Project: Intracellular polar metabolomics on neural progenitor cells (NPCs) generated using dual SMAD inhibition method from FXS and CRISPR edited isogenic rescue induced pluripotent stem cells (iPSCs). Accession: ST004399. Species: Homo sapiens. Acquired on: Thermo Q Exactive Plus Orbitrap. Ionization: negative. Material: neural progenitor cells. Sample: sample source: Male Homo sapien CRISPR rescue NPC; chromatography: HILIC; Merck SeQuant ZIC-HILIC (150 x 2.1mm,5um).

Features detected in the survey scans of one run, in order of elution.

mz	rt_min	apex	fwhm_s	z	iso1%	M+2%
76.003	3.65	2.0e5	7	-	-	-
205.072	3.65	1.6e5	39	-	-	-
160.070	3.65	1.2e5	4	-	-	-
190.061	3.65	9.7e4	23	-	-	-
94.040	3.65	9.6e4	16	-	-	-
100.998	3.65	9.6e4	7	-	-	-
146.046	3.65	8.6e4	23	-	-	-
163.050	3.65	8.4e4	9	-	-	-
149.054	3.65	8.1e4	9	-	-	-
123.066	3.65	8.1e4	11	-	-	-
144.019	3.65	7.8e4	23	-	-	-
181.050	3.65	7.7e4	13	-	-	-
84.019	3.65	7.1e4	6	-	-	-
233.103	3.65	6.3e4	40	-	-	-
154.086	3.67	8.2e4	45	-	-	-
169.069	3.70	1.0e5	14	-	-	-
150.055	3.72	2.9e5	14	-	-	-
111.044	3.72	7.4e4	23	-	-	-
191.082	3.75	2.8e5	24	-	-	-
239.140	3.75	2.6e5	161	-	-	-
101.059	3.75	1.8e5	409	-	-	-
138.055	3.75	1.0e5	43	-	-	-
103.998	3.75	9.9e4	44	-	-	-
136.039	3.75	9.6e4	49	-	-	-
187.073	3.75	8.0e4	14	-	-	-
170.046	3.75	7.2e4	11	-	-	-
139.974	3.77	8.7e4	16	-	-	-
96.968	3.77	7.9e4	7	-	-	-
139.003	3.79	1.1e5	135	-	-	-
149.046	3.82	4.6e5	73	-	-	-
142.040	3.82	2.2e5	6	-	-	-
203.057	3.82	1.8e5	96	-	-	-
166.050	3.82	1.4e5	56	-	-	-
147.030	3.82	1.4e5	33	-	-	-
182.046	3.82	1.3e5	22	-	-	-
213.077	3.82	1.3e5	62	-	-	-
201.089	3.82	1.3e5	11	-	-	-
190.061	3.82	1.1e5	9	-	-	-
197.083	3.82	1.0e5	4	-	-	-
127.003	3.82	9.8e4	37	-	-	-
